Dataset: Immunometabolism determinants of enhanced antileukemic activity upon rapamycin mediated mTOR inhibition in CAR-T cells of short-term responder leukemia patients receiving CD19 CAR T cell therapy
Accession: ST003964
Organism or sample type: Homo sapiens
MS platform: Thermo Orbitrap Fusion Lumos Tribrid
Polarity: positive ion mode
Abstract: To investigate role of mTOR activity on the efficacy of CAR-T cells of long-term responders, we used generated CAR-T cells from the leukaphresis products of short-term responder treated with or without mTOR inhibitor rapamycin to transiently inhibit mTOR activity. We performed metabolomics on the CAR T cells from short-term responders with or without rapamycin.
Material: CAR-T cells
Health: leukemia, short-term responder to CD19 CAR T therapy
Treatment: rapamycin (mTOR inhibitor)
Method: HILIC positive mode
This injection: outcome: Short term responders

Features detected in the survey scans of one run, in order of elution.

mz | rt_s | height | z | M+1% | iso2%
102.1314 | 243 | 6.9e5 | - | - | -
144.9882 | 243 | 5.3e5 | - | - | -
146.9871 | 243 | 2.2e5 | - | - | -
146.9881 | 243 | 1.7e5 | - | - | -
156.1131 | 243 | 5.4e5 | - | - | -
125.0903 | 243 | 2.0e5 | - | - | -
74.0983 | 243 | 1.4e5 | - | - | -
153.1386 | 243 | 1.3e5 | - | - | -
136.0618 | 244 | 1.3e6 | - | - | -
81.0447 | 244 | 7.3e5 | - | - | -
113.0709 | 244 | 4.4e5 | - | - | -
720.5536 | 244 | 1.5e5 | - | - | -
242.1752 | 244 | 1.2e5 | - | - | -
237.1123 | 245 | 1.2e5 | - | - | -
72.0808 | 246 | 1.4e5 | - | - | -
144.9750 | 247 | 2.3e5 | - | - | -
127.0865 | 247 | 8.2e5 | - | - | -
238.1915 | 247 | 1.4e5 | - | - | -
172.1332 | 247 | 1.2e5 | - | - | -
99.0553 | 248 | 6.4e5 | - | - | -
750.4065 | 248 | 1.2e5 | - | - | -
706.5375 | 249 | 3.6e5 | 1 | 41 | -
105.9535 | 250 | 7.7e5 | - | - | -
81.0447 | 250 | 6.4e5 | - | - | -
99.0553 | 250 | 6.2e5 | - | - | -
103.9553 | 251 | 1.5e6 | - | - | -
121.9661 | 251 | 1.4e6 | - | - | -
144.9880 | 251 | 3.4e5 | - | - | -
91.0542 | 251 | 3.2e5 | - | - | -
207.1240 | 252 | 4.1e5 | - | - | -
103.1339 | 252 | 1.2e5 | - | - | -
137.0790 | 253 | 6.1e5 | - | - | -
117.1023 | 253 | 1.3e5 | - | - | -
565.5662 | 253 | 1.3e5 | - | - | -
136.0618 | 253 | 1.1e6 | - | - | -
276.1958 | 253 | 2.8e5 | - | - | -
153.0910 | 253 | 1.5e5 | - | - | -
119.0685 | 254 | 3.0e5 | - | - | -
123.0916 | 254 | 1.3e5 | - | - | -
148.0604 | 255 | 1.5e5 | - | - | -
380.2280 | 255 | 1.2e5 | - | - | -
155.1066 | 255 | 1.2e5 | - | - | -
100.0757 | 256 | 7.8e5 | - | - | -
81.0447 | 256 | 7.2e5 | - | - | -
648.4620 | 256 | 4.4e5 | - | - | -
121.9661 | 257 | 1.5e6 | - | - | -
378.2122 | 257 | 1.2e5 | - | - | -
81.0447 | 259 | 7.1e5 | - | - | -
127.0866 | 260 | 7.2e5 | - | - | -
254.0242 | 260 | 1.5e5 | - | - | -
86.0600 | 260 | 5.0e5 | - | - | -
118.1356 | 261 | 1.3e5 | - | - | -
102.1351 | 261 | 1.2e5 | - | - | -
451.1645 | 262 | 1.2e5 | - | - | -
139.1230 | 262 | 8.1e5 | - | - | -
127.0865 | 263 | 7.8e5 | - | - | -
144.9880 | 264 | 3.5e5 | - | - | -
86.0600 | 265 | 8.7e5 | - | - | -
113.0709 | 265 | 6.7e5 | - | - | -
97.0760 | 265 | 6.4e5 | - | - | -
813.6834 | 265 | 5.1e5 | 1 | 51 | -
139.9879 | 265 | 1.2e5 | - | - | -
100.0757 | 266 | 6.4e5 | - | - | -
81.0447 | 266 | 7.8e5 | - | - | -
373.0981 | 266 | 1.2e5 | - | - | -
139.1230 | 267 | 7.7e5 | - | - | -
627.5345 | 267 | 3.1e5 | - | - | -
103.1340 | 267 | 1.3e5 | - | - | -
184.1081 | 267 | 1.3e5 | - | - | -
152.1071 | 267 | 1.2e5 | - | - | -
151.0615 | 268 | 1.2e5 | - | - | -
127.0865 | 268 | 1.1e6 | 1 | 8 | -
97.0760 | 269 | 5.9e5 | - | - | -
228.2324 | 269 | 2.8e5 | - | - | -
292.1909 | 269 | 1.2e5 | - | - | -
238.1439 | 269 | 1.2e5 | - | - | -
86.0600 | 270 | 1.3e6 | - | - | -
113.0709 | 270 | 7.5e5 | - | - | -
125.0709 | 270 | 3.9e5 | - | - | -
254.1752 | 270 | 1.2e5 | - | - | -
144.9888 | 272 | 3.6e5 | - | - | -
103.9553 | 273 | 1.4e6 | - | - | -
337.1428 | 273 | 2.0e5 | - | - | -
178.1227 | 273 | 1.6e5 | - | - | -
236.1646 | 273 | 1.2e5 | - | - | -
127.0865 | 273 | 1.3e6 | - | - | -
97.0760 | 273 | 6.9e5 | - | - | -
106.0862 | 273 | 3.4e5 | - | - | -
270.1449 | 273 | 1.4e5 | - | - | -
262.1915 | 274 | 1.1e5 | - | - | -
75.0553 | 274 | 1.1e5 | - | - | -
100.0757 | 275 | 6.9e5 | - | - | -
81.0447 | 276 | 6.6e5 | - | - | -
107.0491 | 276 | 5.8e5 | - | - | -
110.0601 | 276 | 1.3e5 | - | - | -
145.0972 | 277 | 2.4e5 | - | - | -
629.1950 | 277 | 1.3e5 | - | - | -
416.2147 | 277 | 1.1e5 | - | - | -
127.0865 | 278 | 1.2e6 | - | - | -
95.0604 | 278 | 4.2e5 | - | - | -
